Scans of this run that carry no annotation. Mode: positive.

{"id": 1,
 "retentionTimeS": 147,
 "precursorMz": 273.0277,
 "mzs": [68.0874, 92.0498, 93.0538, 108.0446, 109.0472, 110.0588, 116.0282, 125.0397, 132.1206, 135.0784, 156.0105, 157.0165, 181.0945, 194.1171],
 "intensities": [0.05, 0.51, 0.11, 1.00, 0.16, 0.11, 0.11, 0.05, 0.05, 0.05, 0.28, 0.06, 0.05, 0.05]}

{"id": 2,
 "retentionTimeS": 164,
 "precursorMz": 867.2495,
 "mzs": [123.0436, 156.0105, 219.1004, 249.1097, 285.0194, 286.0220, 287.0182, 297.1582, 403.6887, 479.2364, 575.4266, 583.1915, 605.2179, 606.2291],
 "intensities": [0.10, 1.00, 0.17, 0.20, 0.82, 0.10, 0.16, 0.08, 0.08, 0.08, 0.09, 0.08, 0.19, 0.18]}

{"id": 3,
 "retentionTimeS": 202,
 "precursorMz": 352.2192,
 "mzs": [82.0402, 97.0273, 109.0645, 173.1257, 191.1102, 221.1217, 235.0927, 237.1104, 251.1210, 277.0703, 293.1718, 333.2032, 334.2107, 352.2184],
 "intensities": [0.26, 0.26, 0.28, 0.25, 0.25, 0.25, 0.48, 0.41, 0.34, 0.25, 0.57, 0.52, 0.30, 1.00]}

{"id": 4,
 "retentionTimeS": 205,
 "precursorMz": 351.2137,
 "mzs": [131.0949, 133.1045, 138.0643, 164.1119, 237.1054, 246.1022, 251.1228, 260.0819, 277.1015, 333.1180, 333.1971, 334.2020, 349.1587, 351.2131],
 "intensities": [0.09, 0.07, 0.07, 0.07, 0.08, 0.08, 0.11, 0.07, 0.13, 0.08, 0.23, 0.09, 0.09, 1.00]}

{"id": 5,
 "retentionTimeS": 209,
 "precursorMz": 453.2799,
 "mzs": [107.0873, 135.0437, 137.0547, 151.0717, 175.0739, 195.0791, 244.1131, 262.1156, 327.1369, 335.1200, 435.2309, 435.2674, 451.2663, 453.2810],
 "intensities": [0.07, 0.08, 0.08, 0.07, 0.07, 0.08, 0.06, 0.07, 0.07, 0.08, 0.10, 0.08, 0.47, 1.00]}

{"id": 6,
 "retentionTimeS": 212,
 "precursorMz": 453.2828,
 "mzs": [123.0414, 137.0949, 143.1101, 153.0911, 203.0633, 230.1039, 233.1559, 293.1386, 351.1765, 393.2097, 433.2508, 435.2727, 451.2645, 453.2806],
 "intensities": [0.11, 0.08, 0.07, 0.08, 0.07, 0.08, 0.08, 0.16, 0.10, 0.08, 0.12, 0.11, 0.37, 1.00]}

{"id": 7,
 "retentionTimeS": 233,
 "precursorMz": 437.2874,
 "mzs": [91.0529, 165.1237, 167.0717, 174.0755, 193.0855, 205.0802, 206.9725, 251.1612, 267.0750, 419.1810, 434.2220, 435.2316, 435.2690, 437.2853],
 "intensities": [0.10, 0.09, 0.19, 0.11, 0.12, 0.10, 0.10, 0.13, 0.10, 0.10, 0.09, 0.27, 0.26, 1.00]}

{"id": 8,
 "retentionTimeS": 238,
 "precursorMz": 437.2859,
 "mzs": [109.0694, 173.1160, 195.0921, 197.1475, 225.0477, 231.0805, 249.1512, 275.9408, 293.0835, 313.0040, 377.2288, 435.2389, 435.2664, 437.2861],
 "intensities": [0.05, 0.05, 0.04, 0.05, 0.05, 0.05, 0.07, 0.05, 0.04, 0.05, 0.07, 0.17, 0.28, 1.00]}

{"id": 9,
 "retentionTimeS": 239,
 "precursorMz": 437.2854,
 "mzs": [90.9749, 155.0882, 172.0819, 197.0495, 214.9697, 221.1154, 237.1061, 335.1855, 377.1521, 377.2359, 419.2675, 435.2360, 435.2671, 437.2869],
 "intensities": [0.06, 0.06, 0.06, 0.06, 0.07, 0.07, 0.07, 0.09, 0.07, 0.07, 0.12, 0.24, 0.39, 1.00]}

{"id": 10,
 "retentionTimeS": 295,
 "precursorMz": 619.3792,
 "mzs": [227.1290, 269.9344, 289.9482, 375.1972, 393.9731, 413.9744, 455.9848, 457.9740, 475.9939, 477.9903, 540.0043, 541.0067, 558.0186, 619.3774],
 "intensities": [0.14, 0.14, 0.21, 0.13, 0.27, 0.23, 0.14, 0.14, 0.26, 0.27, 1.00, 0.14, 0.28, 0.20]}

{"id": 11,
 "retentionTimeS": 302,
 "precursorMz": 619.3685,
 "mzs": [125.9903, 274.9450, 333.9468, 393.9702, 415.9731, 455.9871, 457.9789, 475.9981, 477.9886, 540.0059, 558.0159, 602.0217, 617.3621, 619.3760],
 "intensities": [0.11, 0.13, 0.12, 0.27, 0.20, 0.25, 0.18, 0.22, 0.27, 1.00, 0.26, 0.13, 0.15, 0.19]}

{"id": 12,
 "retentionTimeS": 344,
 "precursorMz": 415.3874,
 "mzs": [81.0717, 102.0896, 112.1347, 137.1323, 153.0936, 154.0536, 251.1168, 259.1644, 263.1065, 296.2960, 297.3001, 298.3014, 393.1475, 411.1735],
 "intensities": [0.06, 0.06, 0.06, 0.06, 0.07, 0.06, 0.06, 0.07, 0.06, 1.00, 0.27, 0.11, 0.06, 0.10]}

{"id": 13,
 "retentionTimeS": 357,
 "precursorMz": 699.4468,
 "mzs": [124.0463, 127.1148, 205.1344, 227.1266, 277.2161, 289.1795, 293.2064, 317.2144, 381.1732, 381.2195, 387.2622, 400.0518, 697.4238, 699.4434],
 "intensities": [0.09, 0.09, 0.09, 0.13, 0.10, 0.09, 0.11, 0.09, 0.14, 0.12, 0.10, 0.11, 0.12, 1.00]}

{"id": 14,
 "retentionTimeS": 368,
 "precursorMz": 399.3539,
 "mzs": [95.0853, 119.9508, 123.1157, 132.1041, 133.0628, 138.9431, 146.1179, 189.1221, 199.0592, 233.2137, 283.2635, 296.2946, 297.2947, 382.3246],
 "intensities": [0.05, 0.06, 0.09, 0.05, 0.05, 0.05, 0.05, 0.05, 0.05, 0.05, 1.00, 0.53, 0.12, 0.06]}

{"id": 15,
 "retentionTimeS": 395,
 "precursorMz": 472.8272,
 "mzs": [80.9498, 89.0588, 108.8711, 111.0807, 112.0883, 147.1162, 161.1356, 184.9552, 255.1214, 319.2608, 334.2057, 335.2258, 394.2023, 435.2353],
 "intensities": [0.84, 0.86, 0.84, 0.92, 0.97, 1.00, 0.97, 1.00, 0.86, 0.84, 1.00, 0.84, 1.00, 0.92]}

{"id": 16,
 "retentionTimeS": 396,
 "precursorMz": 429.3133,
 "mzs": [83.0814, 95.0877, 99.0421, 133.1047, 143.0885, 157.0962, 161.1334, 175.1096, 179.1434, 248.1150, 309.2791, 310.2813, 324.3206, 429.3184],
 "intensities": [0.05, 0.06, 0.06, 0.06, 0.06, 0.06, 0.06, 0.05, 0.09, 0.06, 1.00, 0.19, 0.07, 0.93]}

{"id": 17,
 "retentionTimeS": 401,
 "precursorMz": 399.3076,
 "mzs": [83.0889, 108.9586, 148.1181, 154.9697, 203.0239, 296.2938, 309.2789, 310.2798, 328.2947, 367.1639, 367.3166, 371.3619, 394.4599, 399.3088],
 "intensities": [0.03, 0.03, 0.03, 0.03, 0.03, 0.03, 0.16, 0.10, 0.03, 0.03, 0.03, 0.03, 0.03, 1.00]}

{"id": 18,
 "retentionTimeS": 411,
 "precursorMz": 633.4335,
 "mzs": [137.1345, 140.0705, 140.1098, 157.1112, 169.0466, 173.1335, 227.1408, 307.1514, 317.1748, 319.2036, 330.6870, 425.3375, 631.4188, 633.4335],
 "intensities": [0.09, 0.09, 0.09, 0.08, 0.08, 0.08, 0.09, 0.08, 0.09, 0.09, 0.11, 0.09, 0.22, 1.00]}

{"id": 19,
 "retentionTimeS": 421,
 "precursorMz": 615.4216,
 "mzs": [114.0597, 127.0743, 149.0937, 151.0747, 177.1287, 197.0776, 279.1291, 317.1808, 322.1636, 338.2075, 423.3234, 449.7328, 452.3211, 615.4212],
 "intensities": [0.07, 0.08, 0.07, 0.08, 0.07, 0.07, 0.08, 0.08, 0.13, 0.09, 0.07, 0.08, 0.07, 1.00]}

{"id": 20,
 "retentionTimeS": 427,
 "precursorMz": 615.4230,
 "mzs": [133.0976, 163.1464, 167.0717, 175.1044, 185.0446, 227.1281, 227.1770, 237.1595, 267.1173, 317.2201, 319.2216, 369.2689, 425.3337, 615.4207],
 "intensities": [0.06, 0.07, 0.07, 0.07, 0.07, 0.06, 0.07, 0.07, 0.06, 0.07, 0.11, 0.06, 0.09, 1.00]}

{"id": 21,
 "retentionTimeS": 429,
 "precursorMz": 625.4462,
 "mzs": [87.0435, 133.0852, 215.1382, 226.9381, 229.1565, 241.1572, 419.3294, 437.3385, 477.9918, 540.0094, 540.9999, 622.0294, 623.0305, 623.3890],
 "intensities": [0.11, 0.10, 0.10, 0.10, 0.17, 0.12, 0.11, 0.16, 0.13, 0.23, 0.11, 1.00, 0.32, 0.10]}

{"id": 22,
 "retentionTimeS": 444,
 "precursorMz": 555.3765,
 "mzs": [89.0592, 133.0856, 177.1125, 199.0942, 221.1398, 261.1299, 283.1736, 289.1621, 333.1883, 375.2024, 377.2143, 421.2383, 429.2848, 437.2364],
 "intensities": [0.56, 1.00, 0.55, 0.15, 0.15, 0.14, 0.21, 0.15, 0.40, 0.27, 0.47, 0.23, 0.15, 0.18]}

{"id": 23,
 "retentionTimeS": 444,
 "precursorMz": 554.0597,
 "mzs": [87.0423, 89.0596, 102.0689, 133.0853, 177.1118, 221.1372, 283.1700, 333.1856, 377.2127, 378.2162, 393.2098, 422.2400, 499.3636, 515.3527],
 "intensities": [0.16, 0.64, 0.26, 1.00, 0.75, 0.37, 0.26, 0.32, 0.46, 0.20, 0.26, 0.17, 0.18, 0.21]}

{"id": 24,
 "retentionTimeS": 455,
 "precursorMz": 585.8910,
 "mzs": [89.0593, 133.0856, 134.0887, 333.1869, 377.2239, 569.5333, 570.5333, 584.3824, 585.8861],
 "intensities": [0.03, 0.03, 0.02, 0.02, 0.02, 0.05, 0.03, 1.00, 0.06]}

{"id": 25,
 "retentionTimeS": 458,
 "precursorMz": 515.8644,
 "mzs": [89.0594, 133.0850, 177.1122, 221.1358, 283.1742, 289.1625, 333.1894, 375.1961, 377.2137, 419.2256, 421.2387, 441.3191, 471.3254, 481.2612],
 "intensities": [0.80, 1.00, 0.85, 0.15, 0.22, 0.17, 0.30, 0.15, 0.46, 0.15, 0.30, 0.14, 0.14, 0.27]}

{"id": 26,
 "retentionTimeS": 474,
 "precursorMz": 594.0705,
 "mzs": [89.0583, 133.0852, 134.0883, 144.0791, 177.1112, 221.1352, 283.1737, 333.1867, 377.2161, 393.2119, 421.2389, 513.3773, 529.3718, 569.3115],
 "intensities": [0.48, 1.00, 0.13, 0.13, 0.80, 0.26, 0.25, 0.25, 0.31, 0.14, 0.16, 0.13, 0.13, 0.15]}

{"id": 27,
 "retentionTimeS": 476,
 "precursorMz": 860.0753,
 "mzs": [89.0582, 133.0863, 134.0896, 144.0772, 177.1108, 221.1361, 283.1772, 309.1926, 341.3424, 421.2396, 465.2643, 851.5670, 857.5820, 860.0734],
 "intensities": [0.45, 1.00, 0.14, 0.18, 0.54, 0.27, 0.15, 0.14, 0.14, 0.18, 0.14, 0.13, 0.14, 0.21]}

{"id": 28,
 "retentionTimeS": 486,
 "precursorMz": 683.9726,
 "mzs": [89.0603, 133.0849, 166.0894, 177.1138, 221.1378, 227.1272, 243.1202, 377.2146, 395.2125, 413.2144, 421.2409, 481.3540, 607.4088, 681.4528],
 "intensities": [0.35, 1.00, 0.27, 0.74, 0.23, 0.46, 0.28, 0.34, 0.20, 0.19, 0.19, 0.35, 0.20, 0.19]}

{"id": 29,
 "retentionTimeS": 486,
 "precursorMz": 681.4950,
 "mzs": [89.0604, 90.0613, 133.0854, 177.1116, 221.1387, 239.1460, 290.1626, 377.2131, 423.2001, 495.2617, 551.3274, 607.4015, 657.3680, 679.4424],
 "intensities": [0.35, 0.17, 0.90, 0.62, 0.26, 0.18, 0.17, 0.21, 0.23, 0.22, 0.20, 0.20, 0.17, 1.00]}

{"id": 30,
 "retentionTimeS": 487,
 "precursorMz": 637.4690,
 "mzs": [89.0602, 131.0716, 133.0857, 177.1119, 221.1387, 239.1479, 283.1744, 309.1905, 329.2411, 333.1890, 377.2134, 421.2432, 463.2524, 635.4415],
 "intensities": [0.45, 0.08, 1.00, 0.59, 0.20, 0.10, 0.12, 0.07, 0.07, 0.13, 0.18, 0.07, 0.08, 0.11]}

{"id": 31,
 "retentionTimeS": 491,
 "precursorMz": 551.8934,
 "mzs": [89.0598, 102.0674, 117.0911, 131.0700, 133.0856, 134.0893, 177.1118, 221.1377, 333.1877, 375.2003, 377.2142, 421.2394, 481.2607, 525.2879],
 "intensities": [0.43, 0.10, 0.10, 0.09, 1.00, 0.10, 0.65, 0.16, 0.21, 0.09, 0.25, 0.20, 0.09, 0.17]}

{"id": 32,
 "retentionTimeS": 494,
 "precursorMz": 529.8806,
 "mzs": [89.0587, 117.0888, 133.0858, 177.1122, 217.1039, 221.1389, 283.1735, 333.1880, 377.2149, 419.2258, 421.2426, 481.2622, 525.2896, 526.2901],
 "intensities": [0.47, 0.16, 1.00, 0.49, 0.12, 0.17, 0.17, 0.17, 0.27, 0.14, 0.21, 0.17, 0.27, 0.15]}

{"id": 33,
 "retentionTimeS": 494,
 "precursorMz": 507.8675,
 "mzs": [89.0598, 133.0857, 134.0898, 144.0779, 177.1112, 221.1388, 283.1740, 333.1896, 377.2149, 413.2892, 419.2228, 421.2390, 481.2631, 482.2681],
 "intensities": [0.77, 1.00, 0.13, 0.15, 0.69, 0.15, 0.15, 0.28, 0.37, 0.14, 0.13, 0.23, 0.45, 0.17]}

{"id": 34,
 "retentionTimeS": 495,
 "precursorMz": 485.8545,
 "mzs": [89.0597, 133.0871, 134.0893, 177.1122, 221.1372, 233.1132, 289.1626, 377.2141, 393.2150, 419.2260, 421.2406, 437.2343, 457.3213, 481.2627],
 "intensities": [0.64, 1.00, 0.20, 0.64, 0.25, 0.37, 0.27, 0.44, 0.20, 0.21, 0.21, 0.45, 0.23, 0.95]}

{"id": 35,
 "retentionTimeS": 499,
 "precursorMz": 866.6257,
 "mzs": [125.0644, 135.0889, 177.1078, 237.1076, 249.2082, 475.3683, 477.3552, 478.3471, 479.3523, 845.6429, 863.4947, 863.5743, 864.5614, 866.6259],
 "intensities": [0.02, 0.02, 0.02, 0.02, 0.02, 0.02, 0.10, 0.02, 0.03, 0.02, 0.02, 0.03, 0.03, 1.00]}

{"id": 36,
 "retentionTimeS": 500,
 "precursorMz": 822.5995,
 "mzs": [97.1019, 127.1508, 133.0848, 149.0987, 170.1982, 171.0827, 172.9581, 177.1132, 351.1825, 355.2680, 369.2328, 819.5578, 820.5582, 822.5991],
 "intensities": [0.02, 0.02, 0.04, 0.02, 0.02, 0.02, 0.01, 0.02, 0.02, 0.02, 0.02, 0.04, 0.02, 1.00]}

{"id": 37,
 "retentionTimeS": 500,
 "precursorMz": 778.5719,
 "mzs": [775.5028, 776.5236, 778.5726],
 "intensities": [0.01, 0.02, 1.00]}

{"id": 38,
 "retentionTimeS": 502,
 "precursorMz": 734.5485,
 "mzs": [249.1098, 250.1141, 475.2303, 476.2374, 505.3551, 543.3645, 544.3645, 731.4730, 731.8819, 732.3421, 732.4752, 734.5484],
 "intensities": [0.09, 0.02, 0.05, 0.02, 0.02, 0.03, 0.03, 0.32, 0.01, 0.01, 0.23, 1.00]}

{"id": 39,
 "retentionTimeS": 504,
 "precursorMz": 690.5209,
 "mzs": [189.1102, 203.1145, 227.1301, 228.1342, 333.2055, 375.2208, 407.2090, 433.2205, 484.3703, 501.3481, 687.4464, 688.4472, 688.4995, 690.5208],
 "intensities": [0.02, 0.02, 0.03, 0.02, 0.02, 0.02, 0.02, 0.02, 0.02, 0.02, 0.06, 0.03, 0.02, 1.00]}

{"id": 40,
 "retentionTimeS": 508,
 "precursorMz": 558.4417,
 "mzs": [137.0962, 153.0985, 154.0759, 161.0952, 177.0864, 255.2306, 300.1248, 317.1732, 319.1867, 426.2255, 501.3534, 553.9058, 556.4226, 558.4415],
 "intensities": [0.03, 0.03, 0.03, 0.03, 0.03, 0.04, 0.05, 0.05, 0.05, 0.03, 0.03, 0.03, 0.04, 1.00]}

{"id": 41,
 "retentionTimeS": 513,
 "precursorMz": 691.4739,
 "mzs": [83.0851, 209.0803, 267.1663, 307.1831, 315.1573, 329.1605, 331.2344, 333.1674, 369.1849, 395.3724, 405.2308, 688.4447, 689.4689, 691.4772],
 "intensities": [0.10, 0.16, 0.10, 0.10, 0.11, 0.12, 0.12, 0.10, 0.11, 0.11, 0.11, 0.10, 0.44, 1.00]}

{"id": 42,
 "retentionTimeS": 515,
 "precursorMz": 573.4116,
 "mzs": [167.1060, 189.1156, 317.1715, 318.1760, 319.1793, 573.4123],
 "intensities": [0.03, 0.03, 1.00, 0.20, 0.03, 0.17]}

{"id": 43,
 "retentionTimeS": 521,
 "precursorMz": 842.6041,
 "mzs": [117.0905, 135.1055, 157.1239, 175.1312, 233.1113, 233.1782, 255.1538, 291.2146, 313.1997, 387.2509, 559.5133, 560.5150, 839.6262, 839.6476],
 "intensities": [0.57, 0.18, 0.16, 1.00, 0.22, 0.18, 0.20, 0.16, 0.20, 0.18, 0.19, 0.20, 0.23, 0.18]}

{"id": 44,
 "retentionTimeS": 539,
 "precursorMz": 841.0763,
 "mzs": [87.0440, 115.0734, 124.0929, 189.1105, 203.1252, 221.1547, 233.1747, 305.2142, 311.2904, 341.1959, 385.2404, 411.3592, 685.5034, 823.5466],
 "intensities": [1.00, 0.20, 0.22, 0.25, 0.32, 0.19, 0.23, 0.19, 0.30, 0.19, 0.19, 0.23, 0.20, 0.25]}

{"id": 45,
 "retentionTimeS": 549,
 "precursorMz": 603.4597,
 "mzs": [201.1524, 210.1096, 260.2403, 291.1587, 317.1719, 319.1889, 320.1898, 321.1905, 345.2007, 347.2192, 411.3589, 601.4419, 601.5325, 603.4582],
 "intensities": [0.04, 0.05, 0.05, 0.05, 0.07, 1.00, 0.25, 0.07, 0.07, 0.05, 0.07, 0.11, 0.07, 0.36]}

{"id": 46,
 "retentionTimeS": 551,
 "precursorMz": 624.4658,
 "mzs": [145.0989, 211.0939, 212.0968, 255.2221, 315.1564, 371.2419, 395.3643, 397.3765, 475.9812, 540.0060, 621.4139, 622.0288, 622.4558, 624.4662],
 "intensities": [0.08, 1.00, 0.10, 0.09, 0.12, 0.10, 0.22, 0.09, 0.07, 0.14, 0.10, 0.60, 0.08, 0.35]}

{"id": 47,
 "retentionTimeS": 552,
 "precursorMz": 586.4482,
 "mzs": [140.0768, 167.1049, 179.1407, 181.0864, 184.8901, 209.1173, 210.1244, 275.1259, 299.1643, 301.1773, 302.1760, 303.1922, 305.1726, 586.4510],
 "intensities": [0.11, 0.13, 0.12, 0.11, 0.12, 0.18, 0.10, 0.19, 0.10, 1.00, 0.27, 0.10, 0.46, 0.18]}

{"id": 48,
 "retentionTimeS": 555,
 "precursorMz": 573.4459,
 "mzs": [151.0712, 191.1115, 236.1700, 261.0786, 261.1458, 262.1492, 276.1681, 289.1783, 290.1763, 398.3490, 411.3620, 571.4337, 571.5447, 573.4467],
 "intensities": [0.07, 0.10, 0.08, 0.06, 1.00, 0.15, 0.09, 0.27, 0.09, 0.07, 0.07, 0.09, 0.09, 0.36]}

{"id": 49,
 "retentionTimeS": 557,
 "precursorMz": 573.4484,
 "mzs": [133.1183, 184.9471, 217.0423, 255.2328, 259.1346, 261.1461, 262.1504, 269.2666, 275.1613, 289.1753, 331.1546, 387.3134, 554.4026, 573.4445],
 "intensities": [0.07, 0.09, 0.07, 0.07, 0.11, 1.00, 0.10, 0.07, 0.42, 0.23, 0.07, 0.09, 0.07, 0.79]}

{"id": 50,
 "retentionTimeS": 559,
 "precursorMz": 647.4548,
 "mzs": [117.0923, 233.1730, 237.1084, 333.1696, 335.1838, 361.2364, 391.2130, 447.2895, 487.3184, 525.3495, 545.3544, 621.4105, 645.4695, 647.4508],
 "intensities": [0.08, 0.12, 0.10, 0.10, 0.08, 0.09, 0.14, 0.10, 0.10, 0.08, 0.09, 0.08, 0.81, 1.00]}

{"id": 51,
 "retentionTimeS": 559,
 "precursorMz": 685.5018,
 "mzs": [153.0936, 249.1092, 295.1432, 317.1704, 347.1436, 375.2121, 401.2283, 402.2363, 403.2374, 431.2790, 682.5720, 683.4913, 683.5599, 685.4996],
 "intensities": [0.06, 0.08, 0.07, 0.08, 0.06, 0.06, 1.00, 0.42, 0.08, 0.06, 0.12, 0.13, 0.10, 0.48]}

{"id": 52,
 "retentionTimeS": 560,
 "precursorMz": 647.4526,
 "mzs": [117.0928, 175.1380, 223.0943, 233.1744, 237.1046, 283.2638, 313.1935, 335.1813, 335.2263, 371.2319, 391.2077, 621.4180, 645.4682, 647.4489],
 "intensities": [0.11, 0.10, 0.11, 0.16, 0.11, 0.12, 0.10, 0.17, 0.14, 0.10, 0.22, 0.11, 0.36, 1.00]}

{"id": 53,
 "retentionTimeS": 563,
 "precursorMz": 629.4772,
 "mzs": [237.1107, 283.2599, 315.1548, 317.1730, 318.1744, 319.1832, 320.1942, 343.1872, 343.3109, 345.2035, 347.2212, 375.2500, 627.4653, 629.4750],
 "intensities": [0.05, 0.06, 0.06, 1.00, 0.22, 0.07, 0.04, 0.05, 0.05, 0.10, 0.05, 0.07, 0.09, 0.24]}

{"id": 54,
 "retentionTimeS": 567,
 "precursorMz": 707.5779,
 "mzs": [107.0835, 123.0439, 195.1004, 215.1807, 227.2017, 239.2284, 262.1548, 310.2838, 395.3861, 427.2439, 704.5214, 705.4670, 705.5244, 707.5812],
 "intensities": [0.08, 0.09, 0.08, 0.08, 0.17, 0.06, 0.10, 0.09, 0.09, 0.07, 0.09, 0.07, 0.33, 1.00]}

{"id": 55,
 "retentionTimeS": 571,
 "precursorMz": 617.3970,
 "mzs": [155.1437, 227.1989, 303.1512, 305.1716, 355.2814, 356.2882, 377.2651, 383.3112, 405.2906, 406.2936, 549.4115, 550.4131, 551.4254, 615.4465],
 "intensities": [0.11, 0.19, 0.06, 0.11, 0.29, 0.09, 0.21, 0.13, 0.16, 0.10, 1.00, 0.25, 0.10, 0.09]}

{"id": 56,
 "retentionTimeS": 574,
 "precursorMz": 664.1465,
 "mzs": [149.0939, 165.0879, 175.1302, 197.1002, 255.1183, 255.1533, 309.2818, 313.1946, 321.1686, 371.2437, 383.2194, 547.2890, 661.4977, 662.4874],
 "intensities": [0.51, 0.44, 0.93, 0.37, 0.37, 0.43, 0.38, 0.48, 0.52, 0.73, 0.43, 0.37, 1.00, 0.54]}

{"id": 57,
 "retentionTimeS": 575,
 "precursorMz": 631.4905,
 "mzs": [169.0440, 183.0612, 231.0987, 283.2607, 284.2661, 307.1913, 317.1697, 319.1877, 320.1898, 345.2085, 347.2244, 629.4850, 629.5462, 631.4892],
 "intensities": [0.08, 0.11, 0.11, 0.42, 0.25, 0.09, 0.10, 1.00, 0.11, 0.18, 0.14, 0.16, 0.16, 0.35]}

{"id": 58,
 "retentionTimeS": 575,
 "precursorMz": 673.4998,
 "mzs": [149.0587, 283.2637, 333.1697, 334.1680, 335.1907, 347.2175, 359.2200, 361.2336, 362.2350, 385.2335, 389.2301, 443.3533, 671.5131, 673.5012],
 "intensities": [0.07, 0.21, 0.10, 0.10, 0.08, 0.11, 0.08, 0.18, 0.08, 0.12, 0.10, 0.07, 0.19, 1.00]}

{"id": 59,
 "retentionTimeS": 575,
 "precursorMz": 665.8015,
 "mzs": [139.0723, 149.0928, 157.1237, 175.1339, 309.2798, 313.1998, 331.2116, 337.2372, 380.7491, 385.2326, 389.2485, 417.2452, 663.4814, 663.5540],
 "intensities": [0.25, 0.14, 0.14, 0.13, 0.13, 0.20, 0.15, 0.14, 0.13, 0.22, 0.18, 0.19, 0.32, 1.00]}

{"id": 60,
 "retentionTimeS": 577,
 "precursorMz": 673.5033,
 "mzs": [199.1705, 223.0961, 333.1661, 335.1823, 345.2405, 346.2533, 359.2161, 361.2359, 369.1908, 385.2354, 386.2421, 670.9503, 671.4938, 673.4999],
 "intensities": [0.14, 0.14, 0.86, 0.28, 0.25, 0.18, 0.14, 0.60, 0.12, 0.26, 0.17, 0.14, 0.31, 1.00]}

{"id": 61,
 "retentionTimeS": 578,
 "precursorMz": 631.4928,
 "mzs": [158.9719, 283.2611, 284.2701, 303.1582, 307.1919, 317.1710, 319.1884, 320.1910, 375.2512, 628.0927, 628.7616, 629.5175, 629.5648, 631.4937],
 "intensities": [0.06, 0.31, 0.08, 0.07, 0.13, 0.10, 1.00, 0.19, 0.08, 0.06, 0.06, 0.13, 0.08, 0.37]}

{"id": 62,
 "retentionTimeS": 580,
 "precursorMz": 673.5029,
 "mzs": [163.1421, 197.0773, 199.1701, 226.1736, 261.1247, 283.2656, 321.1830, 331.1577, 335.1671, 345.2441, 359.2205, 389.2328, 671.5114, 673.5046],
 "intensities": [0.08, 0.10, 0.13, 0.07, 0.07, 0.13, 0.08, 0.10, 0.10, 0.12, 0.08, 0.20, 0.24, 1.00]}

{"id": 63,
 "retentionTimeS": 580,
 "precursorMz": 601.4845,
 "mzs": [95.0867, 177.1163, 179.1390, 233.1144, 247.8152, 261.1032, 261.1485, 262.1523, 263.1710, 283.2604, 291.1969, 343.2287, 347.2187, 601.4836],
 "intensities": [0.05, 0.05, 0.05, 0.06, 0.05, 0.05, 1.00, 0.32, 0.09, 0.06, 0.05, 0.07, 0.07, 0.51]}

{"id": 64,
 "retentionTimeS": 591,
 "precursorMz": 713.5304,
 "mzs": [231.1701, 251.0890, 295.1462, 367.1363, 373.2284, 375.2103, 399.2224, 401.2303, 402.2336, 403.2390, 429.2964, 711.5293, 711.5916, 713.5314],
 "intensities": [0.05, 0.05, 0.07, 0.04, 0.05, 0.05, 0.07, 1.00, 0.28, 0.05, 0.05, 0.12, 0.07, 0.39]}

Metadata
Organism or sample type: Homo sapiens
Instrument: maXis
Clinical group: transplant recipients, chronic illness
Treatment: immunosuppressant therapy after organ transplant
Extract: methanol 100%
Material: hand skin swab
Time: clinic visit
Side: Left
Method: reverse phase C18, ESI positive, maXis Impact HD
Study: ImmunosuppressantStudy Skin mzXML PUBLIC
